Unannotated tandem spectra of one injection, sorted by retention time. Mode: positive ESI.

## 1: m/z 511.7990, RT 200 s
data = [(142.0841, 24), (213.0854, 19), (215.1356, 41), (223.1791, 10), (230.1134, 100), (231.1153, 8), (245.1148, 11), (251.1774, 11), (254.2117, 90), (337.2241, 16), (365.2196, 27), (401.2805, 8), (429.2702, 22), (430.2807, 10)]

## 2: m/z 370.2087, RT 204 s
data = [(113.0962, 12), (132.0563, 18), (178.0591, 47), (206.0213, 14), (206.0545, 34), (220.1421, 16), (236.0888, 13), (243.0312, 13), (270.9910, 16), (273.1356, 100), (301.1246, 28), (309.6869, 16), (332.1668, 13), (368.3313, 24)]

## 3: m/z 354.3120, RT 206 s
data = [(84.0782, 8), (115.0886, 21), (118.0683, 7), (122.0919, 8), (152.0835, 7), (187.0337, 9), (213.0701, 8), (228.1805, 8), (235.1864, 8), (240.2323, 58), (241.2329, 16), (244.2445, 9), (352.2937, 7), (354.3103, 100)]

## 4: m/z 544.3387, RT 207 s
data = [(142.0863, 44), (229.9206, 9), (254.2124, 100), (255.2158, 10), (263.1418, 10), (367.2179, 6), (401.2784, 14), (403.2869, 7), (429.2751, 19), (451.4883, 10), (498.4902, 35), (507.4933, 21), (526.5088, 6), (544.3356, 56)]

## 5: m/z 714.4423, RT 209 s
data = [(84.0411, 2), (120.0797, 5), (139.0845, 2), (209.0924, 2), (214.1790, 12), (227.1016, 3), (229.1554, 17), (311.2336, 6), (339.2308, 2), (376.2262, 2), (473.2723, 3), (486.2937, 22), (487.2994, 7), (714.4451, 100)]

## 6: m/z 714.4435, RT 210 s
data = [(102.0560, 5), (120.0809, 6), (214.1811, 11), (215.1850, 2), (217.1324, 6), (229.1555, 15), (245.1285, 2), (311.2339, 6), (339.2208, 3), (376.2270, 3), (473.2786, 2), (486.2973, 10), (583.3507, 3), (714.4436, 100)]

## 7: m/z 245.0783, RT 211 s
data = [(120.0813, 6), (136.0061, 7), (137.9743, 9), (158.0354, 6), (181.1625, 7), (183.0732, 8), (185.0361, 7), (186.0448, 7), (193.9497, 6), (195.1420, 6), (197.1255, 9), (215.0402, 7), (226.1891, 6), (245.0764, 100)]

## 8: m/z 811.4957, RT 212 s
data = [(142.0851, 26), (143.0886, 4), (155.0775, 3), (201.1386, 3), (229.1520, 10), (254.2112, 100), (255.2144, 18), (270.1434, 2), (286.1761, 4), (383.2307, 15), (384.2322, 5), (401.2741, 3), (429.2694, 6), (811.4987, 67)]

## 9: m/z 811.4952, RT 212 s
data = [(142.0861, 25), (142.1495, 3), (143.0866, 5), (155.0852, 7), (229.1548, 8), (254.2114, 100), (255.2158, 7), (256.2163, 8), (286.1766, 6), (383.2323, 16), (384.2321, 4), (429.2798, 6), (781.8707, 3), (811.4930, 52)]

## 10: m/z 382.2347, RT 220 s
data = [(96.0848, 5), (155.0080, 10), (198.0534, 9), (210.2230, 77), (211.2239, 22), (228.2281, 39), (254.1134, 6), (284.0635, 6), (287.1036, 7), (301.9498, 7), (308.1999, 11), (364.2273, 32), (365.2252, 12), (382.2354, 100)]

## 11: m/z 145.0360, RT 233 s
data = [(84.9597, 5), (85.0406, 25), (86.9556, 10), (104.0060, 10), (115.0203, 12), (121.9726, 15), (122.0192, 100), (123.9668, 6)]

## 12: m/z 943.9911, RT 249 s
data = [(173.0919, 11), (214.1423, 12), (285.8749, 12), (349.0113, 20), (430.0283, 19), (496.2490, 32), (594.5429, 16), (680.4572, 16), (688.5854, 16), (746.4297, 15), (774.2896, 16), (803.1101, 13), (843.4280, 19), (943.9930, 100)]

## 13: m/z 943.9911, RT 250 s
data = [(173.0513, 11), (214.9829, 10), (231.9789, 12), (326.8515, 15), (329.1260, 9), (369.9829, 9), (410.9496, 11), (474.2441, 11), (597.2151, 10), (676.6874, 10), (791.7245, 11), (885.4390, 11), (932.2268, 15), (943.9930, 100)]

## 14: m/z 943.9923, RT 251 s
data = [(160.9042, 6), (385.0483, 9), (397.7634, 8), (399.9049, 8), (466.3011, 7), (600.9559, 8), (626.7117, 7), (627.5786, 10), (632.7802, 6), (659.4377, 8), (764.8646, 7), (819.8726, 8), (841.0173, 7), (943.9908, 100)]

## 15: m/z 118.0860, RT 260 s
data = [(94.9452, 11), (118.0861, 100)]

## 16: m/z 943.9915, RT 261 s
data = [(115.0386, 7), (146.0362, 6), (326.9650, 7), (334.9339, 7), (364.9288, 6), (391.2344, 7), (434.5211, 7), (466.8180, 7), (716.0985, 11), (716.4379, 6), (719.9774, 10), (853.1019, 6), (880.6664, 7), (943.9945, 100)]

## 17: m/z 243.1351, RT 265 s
data = [(95.0852, 10), (98.9811, 11), (118.0857, 9), (124.1168, 9), (140.9992, 9), (158.9499, 11), (187.0759, 9), (194.9847, 9), (199.0822, 11), (202.0962, 11), (204.9245, 15), (207.1419, 12), (213.9275, 14), (243.1371, 100)]

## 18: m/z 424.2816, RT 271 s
data = [(95.0854, 17), (137.9204, 17), (155.0079, 18), (205.9181, 14), (233.0863, 14), (252.2696, 100), (301.0871, 22), (309.0112, 15), (350.2440, 16), (388.4129, 16), (389.8519, 20), (398.8754, 14), (406.2739, 40), (424.2863, 83)]

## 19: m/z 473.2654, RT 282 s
data = [(118.9201, 18), (123.1136, 7), (136.9319, 19), (154.9408, 7), (172.9524, 8), (192.9662, 10), (195.0048, 13), (210.9693, 7), (308.9570, 9), (415.2198, 8), (433.2336, 100), (434.2305, 7), (442.7413, 7), (449.1910, 11)]

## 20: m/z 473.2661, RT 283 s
data = [(109.1023, 7), (136.9287, 20), (154.9365, 6), (196.9462, 6), (210.9679, 7), (313.2755, 18), (393.1722, 8), (415.2170, 17), (433.1039, 6), (433.2366, 100), (433.5055, 7), (434.2329, 18), (449.1970, 15), (451.7400, 6)]

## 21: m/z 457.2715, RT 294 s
data = [(118.9201, 9), (136.9293, 25), (145.9986, 6), (154.9420, 18), (192.9585, 8), (234.9117, 6), (266.2810, 18), (284.2984, 13), (399.2278, 14), (417.2361, 100), (418.2409, 13), (433.2103, 15), (438.2977, 8), (451.2076, 11)]

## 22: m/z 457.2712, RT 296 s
data = [(118.9184, 11), (162.9501, 12), (170.8872, 10), (184.9811, 12), (254.9156, 11), (266.2885, 15), (290.9356, 10), (362.3504, 10), (399.2347, 10), (400.1805, 9), (405.9726, 8), (417.2346, 100), (418.2529, 16), (433.2190, 11)]

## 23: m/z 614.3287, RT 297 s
data = [(81.0338, 3), (126.0556, 13), (138.0549, 63), (139.0571, 3), (144.0643, 20), (155.0082, 3), (168.0623, 16), (186.0497, 4), (186.0742, 25), (204.0860, 100), (205.0898, 15), (393.2418, 7), (421.2187, 4), (471.9982, 3)]

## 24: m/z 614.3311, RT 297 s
data = [(126.0542, 22), (127.0450, 9), (138.0547, 75), (144.0670, 17), (168.0637, 24), (169.0651, 5), (186.0773, 46), (192.8932, 4), (204.0854, 100), (205.0895, 16), (313.2705, 6), (335.0099, 4), (464.1288, 4), (483.2590, 4)]

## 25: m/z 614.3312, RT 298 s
data = [(98.0597, 8), (126.0553, 20), (138.0541, 61), (139.0541, 11), (144.0692, 26), (168.0632, 26), (186.0724, 31), (204.0866, 100), (205.0926, 11), (393.2359, 7), (395.0784, 8), (479.0291, 8), (508.2338, 7), (565.2021, 7)]

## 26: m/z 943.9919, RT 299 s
data = [(231.1391, 10), (238.0245, 9), (238.8891, 10), (255.0430, 9), (329.9671, 9), (335.9543, 8), (436.7975, 8), (470.0081, 9), (503.8144, 8), (532.8352, 8), (573.4532, 8), (591.0923, 8), (710.2010, 10), (943.9933, 100)]

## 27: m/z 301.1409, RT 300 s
data = [(118.0658, 16), (123.1210, 11), (131.0027, 13), (145.0153, 12), (149.0077, 10), (163.0127, 12), (164.1553, 9), (194.9046, 10), (203.9961, 10), (216.9828, 10), (237.9406, 12), (257.1430, 11), (291.7014, 15), (301.1369, 100)]

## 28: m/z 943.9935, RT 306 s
data = [(260.8763, 7), (272.0679, 7), (295.1188, 8), (363.1582, 7), (434.0982, 11), (451.8185, 7), (511.7888, 9), (601.2785, 11), (630.8179, 7), (724.1819, 10), (760.5242, 8), (784.2036, 12), (809.6192, 8), (943.9889, 100)]

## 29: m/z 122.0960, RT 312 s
data = [(104.0068, 5), (105.0685, 100), (106.0711, 13), (106.9570, 5), (122.0989, 53)]

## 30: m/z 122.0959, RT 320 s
data = [(80.0586, 7), (103.0562, 10), (105.0676, 100), (106.0743, 26), (107.0517, 8), (122.0945, 51)]

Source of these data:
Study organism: Homo sapiens
Mass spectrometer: maXis
Study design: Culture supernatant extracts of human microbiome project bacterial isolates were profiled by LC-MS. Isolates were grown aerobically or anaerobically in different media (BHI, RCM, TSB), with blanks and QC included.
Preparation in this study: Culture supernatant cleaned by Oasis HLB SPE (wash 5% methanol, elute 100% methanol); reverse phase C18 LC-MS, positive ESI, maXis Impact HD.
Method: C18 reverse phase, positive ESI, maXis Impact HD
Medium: tryptic soy broth
Extract: SPE, 100% methanol elution
Strain: Fusobacterium nucleatum CTI-06
Material: culture supernatant
Setting: anaerobic
Dataset: HMP cultures full set
Keywords: bacteria, cultures, gut
